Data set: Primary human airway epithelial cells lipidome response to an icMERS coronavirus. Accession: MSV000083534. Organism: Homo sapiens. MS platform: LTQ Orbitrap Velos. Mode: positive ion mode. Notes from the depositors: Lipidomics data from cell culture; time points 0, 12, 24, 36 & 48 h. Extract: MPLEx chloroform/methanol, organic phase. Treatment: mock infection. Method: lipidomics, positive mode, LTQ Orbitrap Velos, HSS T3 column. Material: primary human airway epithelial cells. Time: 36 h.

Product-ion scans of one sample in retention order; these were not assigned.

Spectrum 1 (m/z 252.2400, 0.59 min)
m/z	Relative intensity
113.0775	40
138.0985	427
138.9460	58
140.1043	265
152.9825	297
180.2020	999
192.2037	32
195.2356	83
211.0984	36
234.2251	181
235.2113	67

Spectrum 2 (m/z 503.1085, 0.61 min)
m/z	Relative intensity
221.1007	154
281.0551	999
341.0715	193
404.9534	134
415.1151	435
440.1306	135
442.7566	236
444.8322	131
446.2720	92
457.9397	102
459.0530	128
468.0152	83
485.0266	701
485.9690	461

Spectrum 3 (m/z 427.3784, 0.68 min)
m/z	Relative intensity
111.0547	79
128.9766	145
141.1027	33
185.1422	137
203.1580	40
269.1732	999
287.2689	274
297.2109	30
315.2757	210
353.1871	44
367.1095	107
382.0504	31
409.1410	228
410.2726	74

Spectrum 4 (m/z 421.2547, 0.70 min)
m/z	Relative intensity
263.1765	108
303.0644	104
321.2668	110
322.9351	120
359.0912	133
360.1210	103
361.0795	261
362.2065	137
363.1566	149
377.0312	304
380.1437	105
381.0141	112
403.1236	999
404.0904	329

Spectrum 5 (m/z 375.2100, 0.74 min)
m/z	Relative intensity
217.0840	82
219.1077	124
235.0993	176
263.1089	116
277.1178	291
293.1376	118
312.7034	89
315.0931	178
315.9596	92
330.1482	155
332.9030	459
339.2113	225
357.0562	999
358.1792	574

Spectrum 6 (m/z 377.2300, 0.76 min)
m/z	Relative intensity
265.0906	88
279.0365	312
296.0411	94
299.3484	124
316.8926	363
317.9901	101
319.0345	147
334.7755	440
336.7770	122
341.8450	234
349.1932	161
359.1018	999
360.1866	437
368.2055	148

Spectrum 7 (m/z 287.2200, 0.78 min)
m/z	Relative intensity
97.0048	30
128.9536	40
135.0215	38
160.9761	49
177.0673	999
224.9652	61
233.8381	31

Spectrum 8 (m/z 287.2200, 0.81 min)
m/z	Relative intensity
101.0576	99
139.1106	153
171.0204	109
177.1165	401
179.1216	123
180.9625	142
185.2359	145
213.1109	281
215.2592	134
229.1219	200
241.2509	404
269.1565	999
270.1589	470
272.2571	167

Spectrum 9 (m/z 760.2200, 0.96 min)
m/z	Relative intensity
281.0273	788
282.1328	193
283.0542	302
341.0961	175
357.0934	134
429.1174	216
430.2731	137
431.1611	387
503.0818	251
504.1157	228
505.1584	999
716.1017	213
725.3129	149
743.2487	200

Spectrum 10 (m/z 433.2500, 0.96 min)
m/z	Relative intensity
91.8910	55
96.0828	58
98.9842	999
183.2049	51
207.7723	53
208.9530	160
210.9487	165
252.1344	53
279.3217	62
326.7965	56

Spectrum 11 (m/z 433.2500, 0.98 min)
m/z	Relative intensity
233.1731	86
291.2030	98
313.1554	91
318.9941	114
320.9255	509
323.0293	390
335.0648	165
344.0470	86
345.1323	84
373.0681	418
397.0764	96
415.0634	999
416.1872	957
428.9991	186

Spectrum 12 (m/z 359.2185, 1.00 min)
m/z	Relative intensity
221.1055	103
227.0744	79
231.2132	74
233.0908	92
284.9895	89
298.9984	471
300.2911	170
303.2422	89
313.1821	96
314.0757	99
315.9592	193
318.0060	164
341.1162	999
341.9447	351

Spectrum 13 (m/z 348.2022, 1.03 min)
m/z	Relative intensity
85.1096	117
149.0444	166
197.1910	157
233.2096	503
247.0745	305
251.2356	197
253.2087	101
265.1468	222
289.1761	258
303.1708	251
306.9128	170
313.8721	126
331.2856	999
332.2322	223

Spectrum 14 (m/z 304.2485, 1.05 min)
m/z	Relative intensity
186.1974	102
186.9911	179
189.1055	103
199.1741	110
218.8690	117
241.8915	123
244.0797	246
260.1506	153
262.0033	92
268.1636	184
269.1827	493
275.0988	105
286.2081	567
287.1969	999

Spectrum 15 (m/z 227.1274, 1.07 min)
m/z	Relative intensity
85.0254	38
99.1096	86
109.0823	60
113.0910	39
135.1363	34
154.9206	39
167.1669	124
169.1110	339
171.2085	37
185.1736	47
191.1591	415
195.0708	34
209.1643	999
210.1532	76

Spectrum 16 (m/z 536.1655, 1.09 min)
m/z	Relative intensity
149.0448	503
167.0553	156
221.0839	105
223.0635	102
239.0944	60
281.0510	634
299.0616	999
326.9656	37
341.0177	72
344.9761	204
359.0285	147
415.0361	439

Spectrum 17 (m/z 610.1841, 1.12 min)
m/z	Relative intensity
149.0448	176
167.0551	51
221.0838	270
239.0945	140
281.0510	122
285.0094	298
299.0615	190
344.9759	51
355.0696	999
400.9845	107
415.0358	100
418.9950	72

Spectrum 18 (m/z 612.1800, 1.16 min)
m/z	Relative intensity
149.0446	242
221.0839	343
223.0804	118
239.0944	133
283.0485	113
285.0091	231
287.0061	194
299.0614	150
301.0572	126
355.0694	577
356.0699	368
357.0669	999
402.9821	117
417.0352	119

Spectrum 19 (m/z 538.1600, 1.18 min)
m/z	Relative intensity
149.0446	999
150.0436	138
151.0414	289
167.0551	298
281.0508	501
282.0510	215
283.0481	666
299.0615	889
300.0628	325
301.0586	925
344.9776	182
346.9742	430
361.0255	194
417.0338	357

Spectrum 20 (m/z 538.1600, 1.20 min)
m/z	Relative intensity
281.0685	69
282.0170	30
283.0607	117
505.1735	368
521.0937	999
521.8130	49

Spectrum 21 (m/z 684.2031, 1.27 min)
m/z	Relative intensity
149.0447	317
167.0555	82
221.0839	344
223.0646	63
225.0423	281
239.0941	209
281.0502	100
285.0090	203
299.0614	160
341.0172	466
355.0691	602
359.0281	999
400.9886	58
429.0880	314

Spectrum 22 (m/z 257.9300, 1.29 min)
m/z	Relative intensity
103.9663	59
113.0596	47
114.9195	53
125.9504	56
208.0790	58
223.1350	69
234.9012	56
257.9323	999

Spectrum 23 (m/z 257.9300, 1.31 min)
m/z	Relative intensity
197.0569	101
198.1058	138
199.0692	151
200.1046	73
202.1443	44
208.0063	41
213.9832	46
216.2419	44
216.9911	426
223.1618	93
228.2199	57
239.1540	207
240.1790	437
241.1673	999

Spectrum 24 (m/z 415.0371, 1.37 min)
m/z	Relative intensity
209.1711	78
267.1796	96
275.0157	68
281.2877	79
317.0596	273
327.0613	98
353.2314	93
355.0285	468
357.1939	220
369.3056	101
371.1903	69
397.0351	999
398.0816	315
407.2739	137

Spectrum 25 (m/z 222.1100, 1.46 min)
m/z	Relative intensity
119.1497	66
123.1289	67
134.1727	34
139.0751	69
148.0665	53
166.0470	58
175.1372	50
177.1845	79
178.1484	999
179.1821	216
180.1746	64
181.1314	158
204.1929	528
205.1926	192

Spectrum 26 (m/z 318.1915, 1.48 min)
m/z	Relative intensity
99.0950	79
123.0831	102
135.0385	89
157.0890	190
165.1111	66
169.1854	115
258.1306	99
274.1510	70
275.0189	55
276.2371	80
283.1050	193
300.2691	221
301.1724	999
302.1518	70

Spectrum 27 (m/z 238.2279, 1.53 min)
m/z	Relative intensity
138.1349	387
139.0916	466
139.8485	54
166.1802	999
178.0948	110
179.1931	116
181.1250	162
193.2159	65
195.1749	138
196.2221	164
196.9745	522
197.8588	85
220.2561	231
221.2058	184

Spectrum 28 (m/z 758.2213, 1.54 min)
m/z	Relative intensity
149.0445	684
167.0557	206
221.0840	391
225.0414	296
239.0946	148
281.0513	649
285.0093	145
299.0613	999
341.0164	361
344.9748	186
355.0695	465
359.0284	666
415.0358	473
429.0875	143

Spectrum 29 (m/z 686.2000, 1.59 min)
m/z	Relative intensity
341.2036	92
343.0913	108
355.1843	156
356.1730	61
357.1055	195
429.1737	491
430.1798	353
431.1140	999
431.9728	65
447.2050	53
655.0377	56
667.7765	105
668.7714	159
669.5493	71

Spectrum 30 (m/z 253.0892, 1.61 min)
m/z	Relative intensity
59.0817	41
113.0943	36
140.0927	50
141.1654	38
180.1751	104
193.1825	85
195.0633	174
196.1393	205
197.0290	47
211.0891	68
217.2748	80
235.1649	999
236.2169	191

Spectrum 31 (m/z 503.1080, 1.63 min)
m/z	Relative intensity
221.1261	164
281.0665	999
299.1387	119
341.0714	154
383.2530	107
403.2335	131
405.2294	180
415.1180	375
443.0820	387
459.0665	175
459.9723	96
468.4059	152
485.0841	745
485.9993	356

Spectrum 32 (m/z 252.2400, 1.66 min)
m/z	Relative intensity
113.1127	49
138.0924	350
140.1143	238
153.1581	288
155.1720	93
180.1308	999
180.9376	58
234.0846	168
235.1828	99

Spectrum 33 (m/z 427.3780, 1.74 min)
m/z	Relative intensity
110.9743	93
129.0142	162
203.1571	59
269.1478	999
287.2360	291
297.3442	60
315.2372	240
338.9432	45
367.0605	78
383.0304	73
384.0165	40
385.0161	55
409.2175	218
410.1244	94

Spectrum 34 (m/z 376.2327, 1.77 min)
m/z	Relative intensity
225.2694	79
265.0322	95
279.0138	151
314.0041	76
317.0199	549
318.0239	226
319.0567	170
332.0994	97
333.0751	111
335.0540	149
342.2762	105
347.1198	95
359.1191	999
360.1684	306

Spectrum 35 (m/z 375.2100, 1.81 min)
m/z	Relative intensity
227.1259	196
262.9638	194
272.1052	159
283.1006	154
285.1073	177
314.9425	657
316.2980	334
317.1465	410
331.1183	219
332.9495	552
339.2684	177
347.3428	160
357.1896	999
357.9765	489

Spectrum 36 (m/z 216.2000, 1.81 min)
m/z	Relative intensity
106.8851	61
115.9638	135
130.0980	57
156.8900	145
166.8107	69
174.9003	197
192.8730	67
198.1849	999

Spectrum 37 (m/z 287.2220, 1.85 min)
m/z	Relative intensity
124.9992	57
128.9537	46
177.0674	999
224.9659	47

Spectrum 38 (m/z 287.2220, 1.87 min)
m/z	Relative intensity
165.1521	92
177.1397	341
183.1630	104
189.1080	105
203.1508	97
211.1563	111
227.1907	136
229.1743	134
245.0545	430
247.0459	99
252.2356	238
269.2242	999
270.1162	373
272.2688	142

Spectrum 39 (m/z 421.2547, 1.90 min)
m/z	Relative intensity
267.2646	61
293.8378	72
313.0261	78
323.0161	117
345.8831	71
360.0168	85
361.0199	311
377.0244	182
378.0906	56
380.2471	70
385.4362	63
403.1819	999
404.0587	396
413.4398	80

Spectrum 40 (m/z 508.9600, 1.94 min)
m/z	Relative intensity
212.0942	99
306.9592	118
327.7917	131
411.1741	244
421.3144	134
427.0533	82
449.0259	273
451.0566	335
467.9884	82
473.1890	139
490.2557	332
491.0271	999
491.9771	111
494.1842	113

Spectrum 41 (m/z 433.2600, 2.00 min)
m/z	Relative intensity
98.9842	999
150.0942	56
151.0598	53
190.8435	65
208.9538	111
210.9492	144
220.0923	57
238.2264	56
255.9910	65
356.2791	53
396.9644	54
397.1187	64
402.9701	66
409.3088	53

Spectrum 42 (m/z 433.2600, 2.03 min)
m/z	Relative intensity
140.9398	148
151.1321	123
313.2067	152
319.0544	160
321.0414	557
323.0930	579
359.4248	127
372.9467	765
373.8918	125
388.8296	150
397.2567	262
398.4083	162
415.0461	862
416.3194	999

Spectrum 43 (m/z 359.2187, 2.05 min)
m/z	Relative intensity
123.0490	59
213.1744	65
262.0121	108
271.2968	61
279.1309	61
298.9690	467
300.0023	93
300.9752	110
314.9866	152
317.1445	75
330.2602	57
341.1095	999
342.1616	318
342.9920	67

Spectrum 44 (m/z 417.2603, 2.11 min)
m/z	Relative intensity
319.0492	155
320.0732	95
329.1571	229
345.3799	94
354.2152	133
355.1345	88
356.8948	650
358.9336	111
360.0298	88
374.1448	152
376.9703	214
399.2269	999
400.1492	513
400.9668	150

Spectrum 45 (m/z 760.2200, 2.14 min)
m/z	Relative intensity
281.0335	798
281.9785	451
283.1323	537
429.0772	295
430.2638	325
431.2118	361
503.2192	409
504.2897	311
505.2362	999
575.8384	177
606.8403	218
716.4307	206
742.1600	249
743.1295	278

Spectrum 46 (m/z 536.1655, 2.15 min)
m/z	Relative intensity
149.0447	531
167.0552	171
221.0840	109
223.0630	92
225.0423	33
239.0944	60
281.0508	620
299.0614	999
326.9651	36
341.0176	76
344.9758	213
359.0283	160
415.0360	458

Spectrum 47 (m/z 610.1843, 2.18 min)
m/z	Relative intensity
149.0448	174
167.0553	55
221.0839	298
239.0944	156
281.0510	134
285.0094	297
299.0615	208
344.9760	52
355.0697	999
400.9845	92
415.0359	98
418.9950	85

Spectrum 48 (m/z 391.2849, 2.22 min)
m/z	Relative intensity
71.0871	120
113.0506	370
148.9624	999
167.0071	172
258.7143	56
261.1494	222
279.1201	760
331.1222	65
333.1854	41
346.4118	34
347.0190	52
373.1521	164
374.1666	82

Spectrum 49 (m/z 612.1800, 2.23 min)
m/z	Relative intensity
149.0449	206
221.0838	290
223.0791	97
239.0941	154
285.0092	246
287.0068	190
299.0619	140
301.0586	119
355.0698	612
356.0705	319
357.0672	999
402.9817	100
417.0335	99
420.9928	103

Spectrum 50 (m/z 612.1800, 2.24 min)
m/z	Relative intensity
221.1744	38
281.1403	35
283.1339	34
355.1404	681
356.0853	385
357.0853	999
372.1077	34
373.1797	59
579.2164	89
594.0487	37
595.1011	99

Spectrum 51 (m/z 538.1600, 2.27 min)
m/z	Relative intensity
149.0447	787
151.0416	211
167.0551	219
281.0508	502
282.0511	255
283.0480	663
299.0615	849
300.0619	400
301.0587	999
344.9754	123
346.9738	294
361.0255	213
416.0371	167
417.0341	856

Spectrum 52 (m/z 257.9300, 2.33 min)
m/z	Relative intensity
113.0597	74
182.0782	55
222.9819	52
223.1292	88
234.8990	77
245.1561	69
257.9322	999

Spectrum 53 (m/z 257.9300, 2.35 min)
m/z	Relative intensity
167.1517	92
169.1054	94
197.0665	178
197.9882	417
200.1767	223
213.0606	91
214.1116	236
216.0811	85
216.9545	325
222.1572	86
223.0389	74
239.2042	261
240.1420	439
241.0629	999

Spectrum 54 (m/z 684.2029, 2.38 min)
m/z	Relative intensity
149.0448	298
167.0552	79
221.0837	359
225.0426	328
239.0942	214
281.0504	108
285.0095	195
299.0614	145
341.0175	470
355.0691	547
359.0281	999
400.9822	87
418.9956	66
429.0882	331

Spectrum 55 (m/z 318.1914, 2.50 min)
m/z	Relative intensity
85.9162	71
153.1608	100
157.1601	213
169.1275	69
255.2191	116
258.1664	108
258.9431	93
267.1204	68
273.1638	144
274.0409	134
277.0152	103
283.0555	175
300.2409	268
301.1486	999

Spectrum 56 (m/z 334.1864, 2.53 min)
m/z	Relative intensity
97.1217	413
101.0745	325
123.0022	269
139.0583	219
169.0938	407
171.1370	296
204.1170	238
243.9319	214
261.8494	452
274.1369	193
292.7381	267
299.1232	215
316.0798	944
317.1045	999

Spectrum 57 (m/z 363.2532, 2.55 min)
m/z	Relative intensity
149.0879	89
247.1055	999
265.1852	217
271.2044	43
287.2429	47
303.1353	107
305.2444	79
345.2177	583
346.1918	88

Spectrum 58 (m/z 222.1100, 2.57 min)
m/z	Relative intensity
85.1106	78
107.1007	37
112.1145	41
141.0969	30
161.0603	104
163.0656	36
164.1468	135
176.0615	109
178.1940	999
179.1185	180
181.0179	92
194.1837	83
204.0616	293
205.1900	230

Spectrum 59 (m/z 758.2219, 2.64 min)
m/z	Relative intensity
267.0060	64
281.0800	999
299.1922	54
341.0276	90
355.1134	143
415.0701	63
429.1395	390
501.9449	59
503.0917	616
660.3042	39
723.3975	31
740.3096	56

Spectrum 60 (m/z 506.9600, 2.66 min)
m/z	Relative intensity
349.2848	120
361.3066	132
367.1442	108
383.2441	96
387.3360	107
408.9855	578
435.3663	89
445.0030	135
447.2084	148
449.2541	115
451.2977	124
463.2616	170
472.7059	105
489.0811	999

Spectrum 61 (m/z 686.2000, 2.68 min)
m/z	Relative intensity
341.0102	173
341.9297	76
343.1847	74
355.1324	95
357.1236	220
429.0749	487
430.1631	516
431.1257	999
564.2378	60
588.1578	141
642.4523	87
653.0262	61
668.3134	191
669.1282	95

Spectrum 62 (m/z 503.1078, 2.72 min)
m/z	Relative intensity
265.2701	134
281.0890	499
302.2113	138
341.1783	138
405.0191	355
415.0788	342
440.4862	143
445.3192	135
458.3880	230
468.0102	135
484.3458	270
485.4039	999
486.3087	239
493.9908	164

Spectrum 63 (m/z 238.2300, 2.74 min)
m/z	Relative intensity
124.0559	477
131.1374	303
138.0786	809
141.1798	119
166.1712	838
177.0745	134
180.0899	171
181.2350	188
196.1303	358
197.0723	152
210.2429	141
219.1157	103
220.1025	999
221.0555	414

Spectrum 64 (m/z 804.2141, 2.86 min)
m/z	Relative intensity
193.0894	42
237.1308	33
619.6237	143
723.4960	36
746.8027	36
751.7118	34
760.6376	42
769.2972	999
770.0210	50
777.9602	47
785.7179	44
787.1436	812
787.8674	77

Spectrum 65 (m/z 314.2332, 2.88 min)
m/z	Relative intensity
97.0185	80
136.0322	658
161.1976	55
179.1040	87
196.2438	48
250.8684	49
254.2679	56
256.1665	90
269.2223	91
278.1712	40
279.1614	50
286.3246	64
296.1190	999
297.2362	539

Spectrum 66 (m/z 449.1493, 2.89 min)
m/z	Relative intensity
147.1168	33
260.9920	220
273.0903	89
337.0236	534
393.0861	999
449.1485	371

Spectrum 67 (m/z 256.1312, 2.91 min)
m/z	Relative intensity
156.1384	125
174.1488	999
256.1311	269

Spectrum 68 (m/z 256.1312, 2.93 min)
m/z	Relative intensity
158.1461	38
174.1139	999
192.1475	38
238.1260	116
239.0821	45

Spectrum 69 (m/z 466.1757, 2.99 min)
m/z	Relative intensity
97.0648	91
99.0444	98
113.0601	84
123.0804	106
133.0861	127
150.0312	144
164.0475	95
179.0472	144
284.1158	177
337.0228	247
348.0605	999
393.0859	988
410.1213	156
449.1489	100

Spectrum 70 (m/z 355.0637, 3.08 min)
m/z	Relative intensity
103.0013	53
239.0974	39
260.9893	999
261.8965	107
267.2383	47
281.2374	39
295.2325	47
309.2166	122
311.2577	42
313.2728	46
319.1820	94
336.2117	55
337.1923	848
338.2570	99

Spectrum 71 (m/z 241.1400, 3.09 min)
m/z	Relative intensity
130.0611	286
131.1180	776
132.1211	198
159.1576	168
177.1272	308
181.1711	162
195.1384	204
205.1221	729
223.1325	999

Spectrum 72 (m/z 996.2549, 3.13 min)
m/z	Relative intensity
769.3679	56
813.3983	96
881.2952	52
936.4702	41
957.6005	34
961.3665	999
961.9973	52
963.1244	32
977.5281	93
978.4105	64
979.3921	117

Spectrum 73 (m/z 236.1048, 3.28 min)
m/z	Relative intensity
97.0181	114
178.0426	52
217.1688	53
218.1056	109
219.0226	999

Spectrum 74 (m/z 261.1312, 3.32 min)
m/z	Relative intensity
61.0637	126
169.1776	208
170.1744	133
179.1632	356
185.1743	112
201.1908	292
203.1699	261
205.2118	487
215.2276	322
227.1834	139
231.1966	158
242.2282	274
243.1288	999
244.2348	531

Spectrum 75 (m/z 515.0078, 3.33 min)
m/z	Relative intensity
104.9927	396
186.9956	999
268.9991	653

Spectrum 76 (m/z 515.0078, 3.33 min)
m/z	Relative intensity
351.3402	204
432.1550	117
433.3041	999

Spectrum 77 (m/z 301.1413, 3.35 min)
m/z	Relative intensity
123.0417	18
135.0033	18
140.1432	23
155.0674	29
197.0778	33
213.1093	72
218.9863	23
219.0598	158
219.0967	307
227.0884	33
245.0785	14
269.0993	28
269.1354	21
301.1431	999

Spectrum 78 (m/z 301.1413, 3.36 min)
m/z	Relative intensity
155.0838	124
169.0571	53
181.0631	56
195.1392	44
197.0945	248
213.0843	388
217.2087	45
219.0885	999
219.9065	50
227.0774	366
253.1775	66
269.1950	126
283.2216	221
284.2996	69

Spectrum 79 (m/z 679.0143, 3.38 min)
m/z	Relative intensity
104.9923	126
186.9950	401
268.9983	999

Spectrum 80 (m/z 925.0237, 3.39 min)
m/z	Relative intensity
515.0685	44
597.1927	109
679.0507	84
761.0547	988
842.2443	66
843.1201	999
849.0657	42
903.4420	56

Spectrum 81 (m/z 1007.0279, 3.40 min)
m/z	Relative intensity
527.6903	70
531.4547	123
561.4858	96
679.1940	55
732.6942	63
750.4563	57
761.2734	63
787.6724	67
815.6449	107
843.1288	999
905.9685	110
925.2882	220
971.4844	49
989.8270	65

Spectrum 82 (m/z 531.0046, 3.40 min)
m/z	Relative intensity
104.9923	165
128.9536	30
144.9847	270
186.9952	321
202.9693	48
203.0650	60
226.9875	999
268.9980	206

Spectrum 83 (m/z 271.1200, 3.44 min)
m/z	Relative intensity
104.9922	38
123.0417	163
125.0210	69
128.9535	999
132.9873	63
137.0573	111
140.1434	141
197.0782	572
213.0220	83
239.0897	40

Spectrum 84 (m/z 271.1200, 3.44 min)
m/z	Relative intensity
83.0412	58
113.0930	37
123.0474	207
125.0560	133
137.0518	377
140.1754	98
183.1336	42
197.0730	999
211.1782	42
225.2005	50
239.1040	75
243.1812	36
253.1358	218
254.1856	52

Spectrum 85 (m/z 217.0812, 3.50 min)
m/z	Relative intensity
83.1064	402
98.0352	999
111.1116	153
113.1073	354
138.0312	523
155.1194	456
156.1237	533
172.0832	662
173.1152	240
183.0740	180
187.1451	509
189.1993	130
199.0979	787
200.1073	195

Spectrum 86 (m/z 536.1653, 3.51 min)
m/z	Relative intensity
149.0448	525
167.0553	160
221.0838	114
223.0633	99
225.0424	41
239.0944	57
281.0510	610
299.0616	999
326.9656	38
341.0174	77
344.9760	202
359.0285	168
415.0363	446

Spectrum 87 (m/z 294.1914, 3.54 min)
m/z	Relative intensity
96.9949	154
128.9534	999
133.0231	132
136.0620	460
140.1436	139
141.1163	119
156.9470	241
174.1472	228
186.7866	134
186.9111	176
200.2255	148

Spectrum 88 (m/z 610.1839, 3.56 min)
m/z	Relative intensity
149.0448	167
167.0554	46
221.0840	259
239.0948	144
281.0510	135
285.0095	280
299.0616	196
344.9763	47
355.0698	999
400.9851	87
415.0363	85
418.9951	69

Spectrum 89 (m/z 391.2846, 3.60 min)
m/z	Relative intensity
71.0550	210
113.0353	431
148.9662	999
167.0735	267
261.1358	172
275.2351	35
279.1149	881
309.2313	34
317.2682	31
329.1414	45
347.1299	33
373.3270	108
374.1408	136

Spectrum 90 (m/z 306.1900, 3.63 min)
m/z	Relative intensity
94.0683	39
128.9535	75
149.8192	40
164.9296	881
172.9189	62
174.0382	160
186.9113	120
187.0968	85
226.8851	126
288.8600	999
293.9554	53

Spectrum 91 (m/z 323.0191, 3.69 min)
m/z	Relative intensity
156.9814	58
165.0243	97
188.0818	54
191.2149	54
193.0423	55
211.1369	87
225.2170	174
237.9782	45
257.2533	66
261.2643	48
264.2056	43
264.8705	37
287.2034	119
305.2662	999
